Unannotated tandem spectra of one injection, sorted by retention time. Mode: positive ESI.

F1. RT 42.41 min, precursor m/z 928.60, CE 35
[
309.22 <2.7>
335.33 <7.3>
395.37 <2.5>
475.34 <2.9>
569.47 <24.5>
587.50 <100.0>
731.42 <4.9>
874.48 <4.1>
889.91 <3.0>
891.78 <2.7>
]

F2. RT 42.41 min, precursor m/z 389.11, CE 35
[
149.11 <12.2>
166.97 <5.7>
223.13 <6.8>
281.07 <3.7>
297.00 <100.0>
325.12 <2.5>
343.10 <2.4>
352.98 <2.6>
371.01 <20.1>
371.95 <2.3>
]

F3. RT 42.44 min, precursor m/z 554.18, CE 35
[
370.92 <86.1>
507.97 <11.4>
509.78 <8.8>
512.57 <9.5>
515.87 <7.4>
518.20 <30.1>
519.00 <42.5>
534.94 <23.2>
536.21 <100.0>
537.04 <21.4>
]

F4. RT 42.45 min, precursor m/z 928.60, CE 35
[
513.31 <5.5>
569.60 <15.0>
587.42 <100.0>
588.03 <4.4>
730.54 <5.4>
731.27 <4.6>
748.26 <3.4>
749.09 <7.5>
882.46 <6.8>
892.25 <5.3>
]

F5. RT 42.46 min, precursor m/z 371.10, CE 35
[
355.10 <100.0>
]

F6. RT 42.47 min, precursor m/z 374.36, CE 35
[
122.03 <5.3>
312.44 <2.7>
326.38 <100.0>
327.42 <25.2>
338.36 <4.5>
355.36 <3.1>
356.43 <52.6>
357.18 <74.1>
358.16 <10.1>
359.15 <3.0>
]

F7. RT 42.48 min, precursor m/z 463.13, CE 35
[
193.05 <14.9>
194.04 <22.7>
207.15 <10.7>
208.21 <10.2>
371.00 <13.8>
381.18 <10.0>
398.78 <11.5>
417.21 <11.8>
422.07 <12.0>
444.92 <100.0>
]

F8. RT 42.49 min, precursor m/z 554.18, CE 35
[
345.79 <8.0>
355.15 <7.0>
370.98 <100.0>
503.10 <7.1>
508.07 <8.7>
509.17 <8.3>
518.00 <13.5>
518.97 <30.8>
535.47 <21.0>
536.35 <72.7>
]

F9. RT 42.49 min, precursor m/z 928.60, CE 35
[
405.44 <3.8>
435.18 <3.9>
445.17 <3.8>
477.49 <5.3>
569.41 <13.2>
587.39 <100.0>
671.11 <3.9>
731.19 <5.5>
839.25 <3.7>
910.47 <11.5>
]

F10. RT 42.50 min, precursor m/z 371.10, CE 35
[
355.08 <100.0>
]

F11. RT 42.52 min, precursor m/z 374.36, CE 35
[
122.21 <5.4>
312.35 <3.7>
326.44 <100.0>
327.44 <22.6>
338.46 <7.4>
355.08 <2.6>
356.48 <60.9>
357.12 <73.7>
358.11 <17.2>
359.13 <4.6>
]

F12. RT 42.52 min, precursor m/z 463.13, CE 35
[
191.34 <8.4>
193.10 <17.9>
194.18 <16.0>
195.15 <9.1>
207.09 <7.2>
207.94 <8.8>
297.08 <7.8>
371.13 <14.8>
399.39 <12.2>
444.96 <100.0>
]

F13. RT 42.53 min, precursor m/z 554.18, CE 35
[
334.01 <12.4>
335.36 <15.1>
355.06 <6.7>
370.91 <100.0>
509.05 <8.4>
513.20 <10.0>
518.21 <12.4>
518.88 <34.1>
535.30 <31.9>
536.33 <56.6>
]

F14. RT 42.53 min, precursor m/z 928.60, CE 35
[
393.56 <4.4>
397.75 <2.4>
475.64 <3.5>
503.43 <2.6>
569.51 <11.4>
587.51 <100.0>
864.20 <2.5>
890.13 <2.2>
892.44 <3.3>
910.03 <7.7>
]

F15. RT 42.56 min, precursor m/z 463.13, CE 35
[
193.15 <17.0>
195.16 <9.7>
208.19 <10.6>
297.06 <12.2>
371.05 <17.2>
381.42 <10.2>
399.22 <27.4>
400.15 <9.1>
444.50 <36.6>
445.19 <100.0>
]

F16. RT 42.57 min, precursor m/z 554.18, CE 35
[
334.19 <17.4>
335.26 <21.4>
370.83 <100.0>
491.25 <12.1>
509.36 <9.6>
518.02 <11.1>
518.93 <28.8>
535.38 <35.2>
536.28 <59.7>
537.24 <10.9>
]

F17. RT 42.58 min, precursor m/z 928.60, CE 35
[
309.39 <10.3>
333.39 <5.9>
335.57 <5.1>
495.50 <6.0>
569.58 <11.0>
587.56 <100.0>
731.50 <4.2>
745.85 <8.5>
890.62 <4.3>
910.28 <5.1>
]

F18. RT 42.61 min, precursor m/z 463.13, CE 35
[
193.22 <21.4>
208.21 <24.8>
209.09 <11.7>
296.98 <16.3>
371.09 <19.0>
399.10 <26.4>
421.69 <16.3>
444.29 <25.6>
445.03 <100.0>
447.88 <17.1>
]

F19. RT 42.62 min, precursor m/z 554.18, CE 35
[
334.42 <15.1>
335.36 <22.5>
355.12 <11.1>
371.07 <100.0>
507.92 <7.9>
509.37 <11.5>
518.27 <26.1>
518.96 <22.6>
535.38 <31.6>
536.28 <59.8>
]

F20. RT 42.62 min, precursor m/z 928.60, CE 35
[
361.39 <3.3>
471.38 <4.3>
569.37 <20.8>
587.38 <100.0>
588.05 <6.1>
713.63 <3.4>
731.00 <17.4>
748.95 <2.9>
891.58 <2.9>
896.35 <7.3>
]

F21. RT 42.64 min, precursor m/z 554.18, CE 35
[
223.11 <5.3>
334.42 <6.1>
335.42 <10.2>
370.93 <100.0>
518.23 <16.5>
518.84 <24.6>
530.70 <5.1>
534.50 <6.4>
535.54 <23.9>
536.43 <55.7>
]

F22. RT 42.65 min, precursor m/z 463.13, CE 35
[
193.10 <9.5>
194.02 <14.6>
208.12 <8.6>
296.76 <10.7>
370.63 <7.1>
381.25 <10.9>
399.13 <10.5>
421.84 <11.0>
444.89 <100.0>
448.01 <8.4>
]

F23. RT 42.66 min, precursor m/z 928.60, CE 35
[
327.49 <2.8>
413.31 <2.5>
445.76 <2.7>
475.56 <3.7>
517.45 <2.5>
569.32 <12.7>
587.49 <100.0>
677.39 <2.7>
713.48 <3.7>
731.51 <4.4>
]

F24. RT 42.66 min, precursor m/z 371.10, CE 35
[
325.44 <4.1>
355.08 <100.0>
]

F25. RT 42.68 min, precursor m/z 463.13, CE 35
[
149.04 <12.6>
166.82 <8.1>
193.00 <9.0>
207.07 <9.2>
223.14 <20.4>
296.48 <4.6>
297.10 <27.6>
370.95 <50.8>
399.07 <5.0>
444.89 <100.0>
]

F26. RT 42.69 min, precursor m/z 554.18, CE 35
[
314.93 <7.5>
355.09 <9.7>
371.01 <100.0>
518.11 <11.2>
518.97 <22.7>
525.75 <6.4>
535.09 <15.1>
535.74 <21.1>
536.38 <29.6>
537.14 <11.4>
]

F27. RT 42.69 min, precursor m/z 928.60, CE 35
[
335.54 <4.9>
337.31 <3.2>
471.10 <2.9>
569.55 <16.1>
587.55 <100.0>
631.59 <2.7>
731.37 <10.5>
766.65 <2.4>
909.82 <2.2>
915.41 <3.0>
]

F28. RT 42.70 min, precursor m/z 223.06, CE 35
[
207.10 <100.0>
208.97 <8.0>
]

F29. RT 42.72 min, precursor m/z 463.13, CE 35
[
149.09 <13.8>
166.96 <8.9>
193.11 <8.1>
207.05 <7.1>
223.07 <27.4>
281.17 <5.2>
297.05 <36.5>
371.03 <61.4>
444.37 <20.7>
444.99 <100.0>
]

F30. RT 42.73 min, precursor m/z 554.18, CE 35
[
335.42 <4.1>
355.20 <9.2>
370.99 <100.0>
490.15 <8.5>
491.05 <6.0>
509.07 <6.8>
518.86 <31.9>
529.47 <4.8>
535.08 <15.0>
536.29 <68.6>
]

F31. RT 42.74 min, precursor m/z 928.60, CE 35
[
335.52 <6.3>
337.25 <5.2>
447.05 <4.5>
449.48 <4.6>
477.47 <3.7>
504.70 <5.8>
569.40 <13.6>
587.45 <100.0>
731.45 <8.2>
910.28 <6.1>
]

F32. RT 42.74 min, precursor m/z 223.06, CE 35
[
207.07 <100.0>
209.02 <9.3>
]

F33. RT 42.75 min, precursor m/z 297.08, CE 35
[
279.33 <2.3>
281.04 <100.0>
]

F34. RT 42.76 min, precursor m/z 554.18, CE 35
[
355.09 <1.1>
371.00 <100.0>
507.64 <1.1>
509.43 <1.3>
517.09 <1.3>
518.77 <14.9>
533.66 <1.7>
534.58 <3.8>
535.48 <7.9>
536.33 <18.7>
]

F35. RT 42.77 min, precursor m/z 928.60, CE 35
[
309.23 <3.4>
335.56 <8.1>
569.45 <22.1>
586.91 <4.7>
587.53 <100.0>
749.01 <3.1>
773.15 <3.1>
790.73 <3.4>
796.19 <3.1>
802.18 <4.2>
]

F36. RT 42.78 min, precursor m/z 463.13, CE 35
[
193.03 <10.6>
194.24 <15.8>
207.16 <8.7>
208.15 <10.7>
223.02 <8.9>
371.08 <12.6>
399.07 <15.0>
427.25 <12.3>
444.50 <18.7>
445.13 <100.0>
]

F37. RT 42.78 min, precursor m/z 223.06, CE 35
[
207.07 <100.0>
209.03 <7.4>
]

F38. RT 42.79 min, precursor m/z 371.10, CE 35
[
325.40 <4.8>
355.04 <100.0>
]

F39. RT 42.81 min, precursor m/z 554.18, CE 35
[
223.22 <1.3>
355.17 <1.4>
370.91 <100.0>
490.92 <1.1>
518.24 <2.9>
518.87 <12.4>
534.21 <2.4>
535.44 <12.2>
536.41 <15.3>
537.47 <1.4>
]

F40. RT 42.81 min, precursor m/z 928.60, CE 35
[
335.22 <2.9>
457.75 <2.9>
495.45 <4.2>
569.52 <18.8>
587.51 <100.0>
731.31 <7.7>
757.60 <5.4>
763.36 <2.4>
886.88 <2.7>
891.93 <3.9>
]

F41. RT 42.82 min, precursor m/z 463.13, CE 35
[
193.13 <6.5>
194.20 <10.4>
195.07 <11.5>
207.16 <17.7>
208.11 <9.9>
297.01 <10.5>
370.91 <16.1>
399.26 <19.2>
422.01 <9.8>
445.03 <100.0>
]

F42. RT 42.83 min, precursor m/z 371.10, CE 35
[
325.38 <3.7>
353.32 <1.2>
355.07 <100.0>
]

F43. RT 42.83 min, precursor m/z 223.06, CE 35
[
207.03 <100.0>
209.01 <6.7>
]

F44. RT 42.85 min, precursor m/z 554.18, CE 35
[
355.17 <14.9>
371.06 <100.0>
388.47 <6.2>
465.24 <6.5>
508.22 <13.2>
509.30 <5.8>
512.70 <8.7>
518.81 <40.5>
535.29 <23.2>
536.30 <33.6>
]

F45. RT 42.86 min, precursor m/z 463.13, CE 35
[
193.99 <9.2>
207.18 <11.1>
208.01 <10.2>
209.16 <7.2>
297.00 <6.7>
370.98 <16.5>
398.95 <8.0>
405.30 <7.3>
421.64 <7.8>
444.92 <100.0>
]

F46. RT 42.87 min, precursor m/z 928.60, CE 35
[
433.37 <2.8>
477.61 <4.8>
495.61 <4.1>
569.16 <10.9>
569.78 <9.9>
587.40 <100.0>
588.08 <4.7>
874.75 <3.3>
892.11 <3.5>
910.03 <3.0>
]

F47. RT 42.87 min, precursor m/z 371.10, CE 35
[
325.38 <3.0>
355.07 <100.0>
]

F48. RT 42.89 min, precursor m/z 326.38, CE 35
[
184.23 <3.0>
186.24 <76.3>
187.37 <10.0>
285.82 <0.9>
307.22 <1.5>
308.31 <0.9>
309.30 <6.2>
326.42 <100.0>
]

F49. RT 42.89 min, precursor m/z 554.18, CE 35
[
355.16 <14.0>
370.96 <100.0>
491.48 <9.8>
508.50 <23.0>
509.43 <15.8>
517.81 <12.4>
518.79 <47.6>
534.80 <16.1>
535.53 <14.7>
536.26 <58.0>
]

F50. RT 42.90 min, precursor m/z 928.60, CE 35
[
361.37 <2.0>
367.24 <2.7>
393.44 <2.4>
415.55 <1.7>
569.46 <10.9>
587.51 <100.0>
713.36 <5.3>
883.12 <3.3>
891.80 <4.1>
910.98 <2.3>
]

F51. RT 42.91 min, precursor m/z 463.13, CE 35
[
194.10 <8.9>
207.22 <9.9>
281.07 <9.2>
296.98 <14.3>
371.00 <24.7>
399.27 <11.9>
422.03 <18.0>
427.15 <9.3>
444.31 <10.1>
445.08 <100.0>
]

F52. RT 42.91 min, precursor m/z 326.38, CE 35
[
184.25 <3.3>
185.19 <2.1>
186.28 <100.0>
187.32 <44.1>
213.02 <1.9>
249.30 <2.6>
251.11 <1.3>
281.11 <1.4>
309.38 <26.1>
326.44 <48.4>
]

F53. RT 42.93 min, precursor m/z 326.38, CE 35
[
184.21 <3.4>
186.22 <71.7>
187.29 <7.4>
285.47 <1.2>
307.33 <3.0>
308.28 <1.8>
309.29 <7.1>
326.46 <100.0>
]

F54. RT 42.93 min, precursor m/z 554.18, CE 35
[
335.14 <8.4>
371.04 <100.0>
490.77 <7.0>
513.07 <7.7>
518.00 <8.3>
518.74 <33.3>
534.28 <13.0>
535.66 <23.1>
536.43 <42.0>
538.63 <5.9>
]

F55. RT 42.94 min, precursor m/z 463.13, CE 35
[
184.15 <8.3>
193.09 <20.8>
207.05 <10.2>
208.10 <16.5>
296.89 <10.2>
343.41 <7.4>
371.15 <14.5>
399.04 <22.1>
400.15 <8.4>
444.98 <100.0>
]

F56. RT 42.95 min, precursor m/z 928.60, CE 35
[
309.25 <4.4>
477.50 <2.3>
479.48 <3.2>
489.39 <2.8>
569.48 <16.6>
587.41 <100.0>
731.47 <3.4>
787.19 <3.1>
891.96 <4.1>
910.31 <2.3>
]

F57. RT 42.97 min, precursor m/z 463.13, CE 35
[
193.33 <13.6>
194.14 <15.0>
195.01 <11.3>
207.16 <12.1>
208.15 <6.2>
371.03 <15.5>
399.23 <10.3>
427.14 <10.3>
428.94 <8.8>
444.93 <100.0>
]

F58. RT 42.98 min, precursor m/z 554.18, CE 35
[
335.24 <4.6>
370.97 <100.0>
465.35 <3.7>
472.73 <4.9>
509.23 <5.6>
518.77 <24.8>
530.93 <4.3>
535.57 <30.2>
536.38 <51.4>
537.33 <4.7>
]

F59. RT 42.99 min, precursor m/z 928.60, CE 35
[
431.26 <2.6>
461.53 <3.1>
503.39 <2.7>
505.55 <2.5>
569.39 <24.8>
587.45 <100.0>
624.33 <2.9>
653.54 <2.8>
731.25 <3.5>
892.06 <5.5>
]

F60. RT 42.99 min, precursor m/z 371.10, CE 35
[
325.31 <2.1>
355.06 <100.0>
]

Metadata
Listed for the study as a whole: Physcomitrium patens, blank sample
Mass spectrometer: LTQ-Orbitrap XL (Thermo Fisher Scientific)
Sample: treatment: 14C treatment; tissue: gametophore; organism: Physcomitrium patens; strain: Gransden
Data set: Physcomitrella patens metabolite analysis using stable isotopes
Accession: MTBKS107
